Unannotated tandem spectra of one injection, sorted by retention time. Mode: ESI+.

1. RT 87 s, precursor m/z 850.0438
147.0487:10 192.0643:8 198.0702:8 245.9312:17 284.8724:10 303.0161:9 332.3979:13 376.0080:11 389.0679:10 622.7809:9 636.9257:15 658.0771:9 756.9055:11 788.9932:11 807.6494:11 808.0006:100 808.2842:8 809.0031:15

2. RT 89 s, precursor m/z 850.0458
164.9241:8 173.9913:9 177.0569:9 225.9290:9 227.9170:9 230.9251:7 245.9292:18 245.9526:7 266.9647:9 297.9251:7 319.8168:9 452.9489:9 558.0530:10 675.9462:10 735.1343:10 807.9994:100 808.1139:9 808.9878:22

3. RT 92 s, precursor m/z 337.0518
185.9933:10 217.0308:7 252.9304:9 284.9739:11 300.9774:5 319.0356:6 325.1608:10 337.0544:100

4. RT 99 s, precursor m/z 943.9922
366.8996:7 385.0512:7 421.8623:6 446.1599:7 491.9363:8 542.9366:11 545.9731:17 677.9808:8 712.3925:6 717.1357:6 734.8767:7 785.0350:8 796.9264:7 798.4474:10 828.0342:7 855.9448:6 857.1552:7 943.9943:100

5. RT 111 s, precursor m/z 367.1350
113.0589:6 119.0510:8 126.9737:6 147.0433:10 160.0374:6 184.0874:6 190.0371:6 203.0409:10 261.1362:7 263.1204:100 264.1260:14 265.9207:10 305.1067:9 305.1359:29 336.9594:5 348.2861:6 349.1095:5 351.2042:9

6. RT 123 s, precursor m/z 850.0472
229.9159:10 232.9225:9 245.9363:11 256.9459:7 392.8781:7 473.9537:7 482.9891:11 521.9460:7 560.8301:7 590.2712:8 647.0978:8 675.9471:16 711.7063:9 746.8007:11 757.0973:7 808.0068:100 809.0137:14 850.0499:21

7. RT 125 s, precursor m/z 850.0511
182.9658:11 202.9006:6 254.9659:7 256.9651:10 290.9455:7 319.9288:8 358.9177:7 386.1019:8 388.9849:6 429.9690:7 561.9730:7 631.5751:7 645.9689:8 691.5837:7 805.9816:7 807.9967:100 808.9662:10 850.0490:23

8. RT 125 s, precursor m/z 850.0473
183.0890:9 236.9567:12 245.9377:17 246.9162:8 250.0615:10 319.9240:8 338.7343:11 430.0405:9 432.3233:8 506.4574:16 656.8557:9 676.0576:11 807.7580:11 807.9995:100 808.9933:48 810.0369:8 848.0661:11 850.0377:20

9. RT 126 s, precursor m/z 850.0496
246.9748:10 266.9263:10 286.1374:8 323.1009:11 331.1335:8 333.1002:10 337.9427:8 353.9440:10 388.9737:9 531.9047:8 543.9586:8 663.6738:12 675.9827:14 751.8349:9 807.9997:100 809.0041:20 847.6338:10 850.0474:29

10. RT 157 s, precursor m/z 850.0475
115.0367:14 156.9812:24 218.9947:16 221.9383:14 299.9239:21 317.2181:16 320.9435:14 325.1064:15 391.9579:17 441.1653:13 452.9417:13 658.8961:16 699.7432:14 737.9395:14 779.8846:15 808.0048:100 809.0095:23 823.3386:13

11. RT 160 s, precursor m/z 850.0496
109.0269:13 195.1417:13 233.1170:11 253.9838:15 355.1260:10 376.9346:10 526.0685:14 559.6328:18 563.9706:18 605.4603:11 655.9649:11 777.3834:14 785.9267:12 808.0075:100 808.9924:27 809.9953:26 838.6129:15 850.0480:26

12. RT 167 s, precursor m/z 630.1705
85.0279:11 153.0170:15 177.0536:15 195.0302:6 281.0577:7 303.0861:100 304.0911:14 331.0984:8 345.0926:9 377.0481:7 395.0665:7 413.1227:5 431.1260:6 449.1458:25 450.1488:8 465.1416:22 476.1157:36 630.1688:28

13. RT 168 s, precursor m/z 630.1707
85.0279:12 153.0189:17 263.0516:9 281.0589:10 303.0824:100 304.0889:28 331.0958:10 345.0970:16 413.1364:12 431.1030:12 431.1300:10 449.1400:28 476.1153:13 483.1201:13 487.1228:9 521.0975:10 611.2064:13 630.1763:21

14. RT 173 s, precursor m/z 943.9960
161.0074:10 259.9726:8 335.0833:10 441.1552:10 511.2687:8 575.0698:8 608.1629:8 616.1927:9 630.8299:8 659.2084:8 692.3291:11 710.4816:9 772.6371:9 775.1060:8 823.9112:8 861.2629:8 925.4411:9 943.9994:100

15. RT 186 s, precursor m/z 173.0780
102.9583:8 119.9484:8 128.0955:8 131.9344:8 133.9614:6 148.9902:6 149.0225:9 150.0119:15 162.0040:8 167.9513:6 173.0780:100

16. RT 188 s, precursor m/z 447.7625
89.0597:76 133.0833:100 144.0797:38 166.0899:35 177.1129:88 188.1026:27 199.1236:31 210.1155:24 221.1388:60 265.1683:33 309.7020:24 311.1460:33 375.2082:25 428.2589:91 436.7747:36 437.2780:67 437.7714:27 439.2555:88

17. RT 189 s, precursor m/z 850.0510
208.0726:10 221.0788:15 303.0326:9 319.9359:9 324.7933:11 420.9225:9 427.8920:11 515.7750:8 527.0913:12 543.9217:9 721.5012:11 764.0297:10 767.1514:9 767.4128:12 782.9348:10 807.9943:100 810.0155:13 850.0383:12

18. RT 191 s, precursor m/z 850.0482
225.9277:9 235.9661:10 243.9509:12 245.9381:10 299.9203:9 303.0485:13 384.8906:12 488.9791:9 506.2108:9 513.9500:10 532.1323:11 552.7220:10 666.3831:12 670.8458:10 675.9781:22 808.0028:100 809.0034:16 850.0435:28

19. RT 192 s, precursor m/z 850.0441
182.9690:10 227.0452:12 232.9242:11 245.9365:9 248.9104:13 268.0771:11 317.9377:14 340.9411:9 409.9902:11 530.3253:12 559.8240:14 611.8267:11 675.9609:14 699.2671:11 746.9850:10 808.0023:100 808.9788:17 850.0522:21

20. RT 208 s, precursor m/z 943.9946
132.0883:13 200.1302:12 328.0733:11 427.1472:13 535.8743:13 539.1987:9 594.8452:14 728.7464:10 746.9466:10 750.3867:13 757.9497:10 776.7845:12 798.9753:10 858.7466:10 872.5135:11 926.2217:12 941.3149:11 943.9867:100

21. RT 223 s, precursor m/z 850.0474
132.9816:8 168.0849:10 201.0681:9 224.9605:10 227.9176:10 258.9547:9 316.0010:9 319.9279:9 451.9713:12 563.9581:9 645.7667:10 666.5076:9 676.0040:9 737.6647:9 807.9976:100 808.9944:19 810.0164:14 850.0389:26

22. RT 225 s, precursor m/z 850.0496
139.1027:9 247.9219:8 266.1182:9 297.0775:7 327.0330:9 352.4100:11 415.1209:8 516.8213:8 516.9769:9 543.9639:8 675.9655:11 728.8644:9 749.7350:8 754.7082:9 763.2550:10 808.0011:100 809.0283:14 850.0435:19

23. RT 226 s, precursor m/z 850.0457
128.9537:11 173.1157:22 245.9293:36 258.9486:14 299.9325:14 344.1133:11 378.0427:11 442.1261:11 543.9563:15 634.8057:14 678.9668:11 688.6984:12 722.8718:11 748.9780:13 807.9237:13 807.9932:100 809.0059:32 850.0500:13

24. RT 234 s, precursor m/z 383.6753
130.0674:13 134.9435:7 136.0721:15 212.9295:9 255.1236:7 273.0457:12 275.0245:9 293.1378:23 307.0552:7 319.1200:10 335.0195:7 352.1513:7 360.6856:9 361.6713:10 368.6729:7 370.1946:10 374.6625:7 383.6743:100

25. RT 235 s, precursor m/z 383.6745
165.1379:8 247.0130:8 249.1848:8 253.0773:6 284.9827:7 288.2343:8 308.1782:7 313.1319:10 331.8463:8 344.0565:8 347.1701:8 355.1764:8 360.6742:16 368.6637:10 374.6772:7 375.1768:8 375.6741:10 383.6722:100

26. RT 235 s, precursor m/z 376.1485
177.0127:89 178.9586:70 188.0516:100 209.1132:93 228.9447:48 248.1162:74 250.0762:70 268.0542:89 279.9597:44 281.0719:59 290.9262:100 299.0602:70 310.9103:56 328.9135:52 329.0896:67

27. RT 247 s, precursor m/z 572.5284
86.0922:9 98.9775:10 149.0089:11 249.8539:10 310.1553:11 391.9266:10 404.4854:12 437.0464:10 468.1310:10 468.9313:10 476.3610:10 526.3543:14 526.5055:100 527.0016:19 527.2659:11 547.0278:14 562.0397:11 569.1750:10

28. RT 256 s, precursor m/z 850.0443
155.9828:14 243.9413:13 245.9395:19 257.9274:10 275.1684:9 325.8824:9 342.9438:9 361.0175:11 361.8842:9 441.1682:13 482.0240:10 543.9463:14 583.9858:8 601.1114:9 675.9734:26 808.0018:100 809.0069:18 850.0491:12

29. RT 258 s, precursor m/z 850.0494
173.9970:11 183.9559:9 268.1769:11 289.0663:10 308.8953:9 317.9366:13 388.9171:13 393.2781:13 451.7731:11 675.9614:12 676.1990:12 693.7294:11 715.7795:12 782.7249:9 792.3873:9 807.9988:100 809.0034:21 850.0474:19

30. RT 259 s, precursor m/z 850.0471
83.0203:8 185.9334:16 198.9325:9 245.9290:18 246.8876:12 267.9736:8 317.9344:11 320.9199:9 372.9529:9 410.9787:8 615.9879:9 675.9792:11 682.8074:8 718.8002:8 749.7770:10 764.1586:8 807.9983:100 809.0045:15

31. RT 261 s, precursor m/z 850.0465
212.9121:8 248.0775:10 355.8902:13 451.9632:9 528.9745:10 531.9452:10 543.9263:13 558.8275:9 597.4215:11 642.8561:20 642.9225:9 655.9847:10 693.9940:11 736.8962:9 808.0018:100 808.1005:13 808.9976:12 850.0561:22

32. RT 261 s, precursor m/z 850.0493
145.0514:8 243.9295:7 289.9446:7 435.1446:7 459.1951:7 472.7313:12 530.8917:7 631.3134:11 666.2598:8 675.9742:10 734.2430:6 750.5595:7 783.6398:7 808.0019:100 808.9764:11 809.0182:19 850.0435:9 850.0619:12

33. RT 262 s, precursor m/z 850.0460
99.9937:10 160.9579:11 171.9973:12 247.9304:11 257.9291:10 273.0467:10 376.9420:10 488.0438:13 563.9686:9 644.3495:15 675.9793:16 693.9857:9 716.6647:11 749.1697:10 808.0012:100 808.8954:9 809.0042:35 850.0547:26

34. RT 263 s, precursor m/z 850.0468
208.0711:8 245.9301:12 316.9427:7 355.8314:7 376.9714:9 441.0885:8 543.9390:10 601.6871:8 628.8975:8 656.7045:8 675.9789:19 688.5404:12 695.9979:10 766.6695:8 782.8967:8 807.9943:100 808.9997:29 850.0460:19

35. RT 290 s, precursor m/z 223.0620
133.0676:22 165.0893:19 182.9370:19 188.9684:24 192.9731:13 194.9868:17 195.0108:28 217.0085:16 223.0632:100

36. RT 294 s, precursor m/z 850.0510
167.9418:11 173.9897:15 175.0350:12 185.9305:14 209.0724:11 226.9130:11 245.9392:13 299.9527:11 348.0028:13 398.9023:13 411.9420:12 503.9499:11 539.6806:13 631.3286:15 753.7154:11 774.2223:16 808.0024:100 809.0109:17

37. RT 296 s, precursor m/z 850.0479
86.0984:12 129.0537:9 220.9697:11 228.9294:8 429.1019:10 490.7607:9 528.8593:10 563.9503:10 600.3035:10 623.4928:10 655.9662:11 695.9850:18 724.3422:11 737.8570:10 808.0012:100 809.0045:28 809.0945:12 820.8691:10

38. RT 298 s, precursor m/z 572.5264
147.0507:12 211.0631:12 266.9066:11 387.9424:13 442.3821:13 484.8521:12 491.3808:19 526.5056:100 526.6370:14 527.0032:35 527.5098:21 528.0063:12 533.1488:12 535.5099:12 549.0147:16 565.9628:16 570.3167:15 570.3666:19

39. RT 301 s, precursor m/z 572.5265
130.9988:10 169.0111:10 245.0995:11 257.0316:10 303.9294:16 319.9498:15 416.4014:9 431.9388:9 468.8785:9 478.8134:9 514.4300:9 526.0975:10 526.5026:100 527.0143:15 527.1241:12 527.4870:9 540.5106:12 569.3283:10

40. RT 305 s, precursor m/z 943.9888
173.0571:11 360.1936:9 534.9054:10 546.9019:10 583.8104:10 628.7298:12 662.8445:10 736.7676:13 742.9915:11 744.9175:11 790.2805:20 792.6852:12 818.9833:11 838.8483:12 846.6403:10 885.9907:10 905.8220:11 943.9897:100

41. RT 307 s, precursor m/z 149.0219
120.9531:11 121.0282:17 131.9983:6 149.0207:100

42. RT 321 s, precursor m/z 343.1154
132.0533:16 149.0511:17 151.0390:15 197.9992:20 253.0825:38 256.0728:16 266.0704:16 274.9197:22 278.8229:22 282.0893:28 283.0361:19 285.0759:20 299.0859:38 309.0812:28 313.0692:100 314.0699:33 327.0863:33 332.8742:29

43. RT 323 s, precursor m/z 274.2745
109.0750:10 163.0202:7 169.9487:9 178.1223:7 186.9915:11 191.0430:7 226.9913:7 235.0272:5 236.0524:9 250.9363:7 259.0580:9 274.2762:100

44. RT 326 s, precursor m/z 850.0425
245.9322:11 247.9342:8 326.0817:9 342.9291:13 408.9065:12 454.2692:10 462.8566:10 504.7574:9 569.3155:10 583.9973:13 600.9899:10 656.0009:9 666.7447:12 675.9833:17 808.0013:100 808.9902:35 834.9361:10 846.5220:13

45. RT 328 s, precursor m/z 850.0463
183.9482:11 266.9347:8 319.9333:8 368.9742:8 428.3489:9 431.9761:10 438.9920:11 646.5502:10 671.6669:9 690.8223:12 693.9742:11 708.5466:8 715.7529:8 775.7705:8 805.2993:12 807.9938:100 808.9982:9 850.0522:28

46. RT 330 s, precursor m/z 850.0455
169.0257:6 302.9421:6 343.7793:8 391.9499:8 471.9740:7 534.4285:7 563.9614:9 628.7927:8 675.9768:7 726.7400:8 732.8127:7 737.4319:8 744.4506:7 760.0371:7 808.0047:100 822.6555:11 848.4724:9 850.0511:28

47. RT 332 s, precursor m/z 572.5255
95.0085:8 246.9210:9 268.9534:7 296.8795:8 309.8367:11 395.1841:8 422.5069:8 433.9459:16 444.9215:7 484.2393:8 517.9891:8 525.8779:9 526.5032:100 527.0067:17 546.9822:8 547.5020:7 548.0256:9 570.2779:8

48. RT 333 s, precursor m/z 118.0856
104.0173:10 118.0859:100

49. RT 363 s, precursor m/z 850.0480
146.0228:11 175.9893:13 185.9456:10 187.9423:10 217.9685:11 223.0707:18 247.9419:11 317.9432:10 332.9762:10 337.9439:13 345.9832:15 616.8839:11 658.7665:15 758.3488:11 807.9453:24 808.0008:100 809.0123:14 850.0552:20

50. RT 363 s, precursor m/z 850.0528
132.0776:19 233.7967:10 236.9192:13 254.9662:8 271.9375:11 362.9666:10 446.7923:9 486.1437:8 583.9857:12 629.3234:14 668.9916:11 673.1042:9 688.1944:11 738.9212:9 807.5778:11 808.0048:100 809.0088:16 850.0459:12

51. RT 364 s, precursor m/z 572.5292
89.0589:9 133.0791:8 148.9964:10 233.0120:9 277.2112:9 359.2058:7 389.9789:11 391.9533:10 447.2482:9 448.9088:8 451.4193:7 456.8320:8 480.9274:8 496.9177:7 503.0368:11 526.5048:100 535.5029:15 566.7998:7

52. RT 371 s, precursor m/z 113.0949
90.0108:7 90.9453:11 95.0848:27 99.0212:13 113.0933:100

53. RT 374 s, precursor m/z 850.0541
132.9807:9 187.9384:11 245.9153:9 246.9164:10 250.9651:8 251.8803:10 266.9210:11 320.9121:9 321.9181:8 527.9728:12 659.2036:9 675.9915:12 740.7416:10 768.8015:9 780.7936:8 786.3591:11 807.9991:100 809.0114:29

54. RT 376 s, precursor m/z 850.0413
115.0275:10 228.9152:11 230.9237:10 245.9223:9 248.9121:14 275.0242:16 431.9573:9 450.0166:11 543.9683:14 563.9581:8 655.9697:20 713.2859:11 717.7504:11 735.7314:12 740.7556:9 807.9982:100 809.0055:24 814.2276:10

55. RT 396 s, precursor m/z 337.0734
135.0292:14 151.0053:8 168.9868:9 170.0750:11 183.1034:14 228.8978:12 296.1459:6 299.0599:14 308.8463:6 337.0691:100

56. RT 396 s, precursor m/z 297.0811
91.0559:19 145.0163:26 168.9507:16 188.9190:33 190.9969:30 225.0411:100 267.0044:52 268.9880:15 281.0571:30 283.0360:52

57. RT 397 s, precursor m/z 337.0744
149.0129:10 184.9484:5 190.0943:9 206.9820:9 210.9307:7 225.0547:8 240.9448:8 245.1436:15 256.8860:17 263.0039:27 269.0349:11 293.1953:6 313.1323:14 325.9668:7 334.7626:6 335.1572:20 335.2068:16 337.0732:100

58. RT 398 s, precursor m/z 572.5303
89.0559:13 149.0048:18 192.9406:10 275.2029:12 321.9146:12 334.9301:17 385.0145:13 406.8791:16 445.3897:16 451.2938:11 464.4988:12 525.9797:17 526.5026:100 527.0015:15 527.5167:11 529.0063:12 559.3917:22 569.3343:18

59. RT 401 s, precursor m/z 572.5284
87.0473:9 151.0086:11 176.0152:8 176.0793:11 181.1687:8 223.0449:8 319.8260:8 336.9793:12 389.9756:7 447.2542:9 502.4473:13 509.2483:10 526.5037:100 527.0042:17 527.5062:11 544.0052:12 569.3185:14 570.2993:8

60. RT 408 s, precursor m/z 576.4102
133.0851:11 149.0969:12 210.1163:11 377.2365:10 432.9290:10 447.2572:10 502.9609:11 521.5032:20 522.4633:13 526.5157:20 526.9960:20 531.6927:12 533.5127:12 544.0124:13 559.3596:19 560.3959:13 574.3242:12 576.4132:100

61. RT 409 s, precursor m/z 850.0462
162.0206:7 176.0123:9 248.9267:11 317.9408:7 319.9271:7 401.9594:7 451.9815:9 467.9701:9 530.7283:8 563.9891:7 631.7737:8 670.7916:9 675.9797:9 787.5228:8 807.9973:100 808.9858:19 846.5192:11 848.5002:12

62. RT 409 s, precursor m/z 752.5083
80.9477:10 89.0579:20 269.9568:13 287.1518:9 296.0367:11 303.1344:11 351.2016:11 376.8139:14 380.9794:11 427.3054:14 604.1531:10 654.5347:15 704.6545:10 735.4720:17 737.5181:12 749.4681:11 750.0526:9 752.5158:100

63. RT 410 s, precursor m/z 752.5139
87.0376:7 89.0601:6 131.0698:9 133.0903:11 149.0760:6 175.0947:10 176.9455:8 183.9982:6 221.1311:6 347.2055:7 360.2127:7 365.2690:9 498.3554:7 589.3892:9 629.4282:9 735.4862:14 736.4923:12 752.5224:100

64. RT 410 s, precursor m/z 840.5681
131.0712:8 175.0969:11 188.0594:10 199.1196:9 244.9168:8 262.2584:12 329.2128:11 369.1907:8 441.7499:10 454.3220:10 459.0786:9 673.4525:13 685.2228:16 786.4616:9 824.5534:11 825.5457:13 837.0406:12 840.5682:100

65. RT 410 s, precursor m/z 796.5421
89.0592:51 119.0831:20 133.0849:37 134.0902:23 149.1033:23 162.9155:22 177.1157:32 211.0906:22 212.9679:25 233.1967:41 379.1445:21 541.3655:27 588.9402:25 663.1084:24 754.0768:25 779.4366:23 779.5125:42 796.5529:100

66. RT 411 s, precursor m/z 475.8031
89.0609:57 133.0840:84 144.0753:45 175.0981:27 177.1121:100 188.1024:46 210.1236:35 221.1356:43 254.1405:20 282.1776:24 283.1713:23 305.1578:48 315.2112:20 320.1476:20 326.2088:32 459.2749:23 467.2924:99 467.7916:22

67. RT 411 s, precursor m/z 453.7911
89.0601:100 133.0809:42 171.0656:34 177.1088:33 188.9526:34 205.0063:30 239.1477:79 254.1408:41 270.7878:31 304.7205:34 305.1596:33 315.2215:70 331.1680:42 348.2189:39 353.2145:30 357.2079:30 370.2167:31 445.2773:56

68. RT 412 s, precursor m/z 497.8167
87.0414:36 89.0576:84 128.9579:40 133.0855:100 147.0867:49 177.1115:93 188.1033:44 199.1242:42 210.1191:80 221.1395:46 232.1279:59 298.1632:61 303.2278:34 305.1485:47 327.1990:34 393.2100:35 489.2937:49 489.8011:36

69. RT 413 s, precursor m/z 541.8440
89.0594:100 133.0848:76 134.0854:19 147.0793:29 175.0948:19 177.1105:51 188.0991:30 199.1275:19 210.1157:32 232.1282:37 276.1500:26 298.1656:43 305.1551:22 498.4876:30 507.4979:24 533.8226:21 539.3669:29 541.8438:51

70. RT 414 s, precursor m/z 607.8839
80.0536:30 89.0575:100 133.0869:59 135.0842:20 147.0798:30 175.0976:22 177.1102:77 178.1154:26 199.1242:27 221.1385:32 254.1317:29 265.1631:45 481.2569:21 569.3137:25 577.8685:20 596.8929:27 605.3939:20 607.8882:49

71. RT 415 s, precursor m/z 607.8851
89.0587:75 133.0868:100 173.0798:18 177.1124:53 178.1201:17 188.1022:18 221.1295:28 232.1226:17 254.1397:29 298.1698:32 565.3914:18 597.3976:29 598.3853:22 599.3698:26 599.8594:33 604.4194:17 605.4272:29 607.8792:66

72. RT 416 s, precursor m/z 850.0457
150.0147:10 153.0171:13 175.9878:10 212.9204:9 224.9232:12 226.9546:12 290.9381:12 320.9314:16 430.9067:12 627.9814:14 741.0117:10 807.8644:12 808.0042:100 808.0671:10 809.0145:19 846.4948:22 846.5382:11 850.0486:19

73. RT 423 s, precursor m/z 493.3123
123.1189:8 133.0860:7 163.0394:7 166.0854:12 169.0168:9 179.0797:9 207.0534:6 232.1234:8 284.9438:8 293.1296:7 331.1799:8 344.9290:7 370.9345:9 378.8951:7 395.9182:8 416.8624:7 426.3372:8 493.3131:100

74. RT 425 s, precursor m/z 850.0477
166.9503:12 232.0897:13 250.9341:9 337.9369:9 339.9322:15 455.2977:10 568.3166:9 610.2492:9 634.7480:9 675.9779:10 710.3098:12 722.3842:9 806.3040:10 808.0001:100 808.9961:18 846.5298:28 847.5311:13 850.0531:50

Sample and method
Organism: Citrus sinensis
Mass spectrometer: maXis 4G
Sample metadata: material: leaf; extract: ethanol (100%)
Title: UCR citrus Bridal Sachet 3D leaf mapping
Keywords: citrus, orange, HLB, greening, leaf
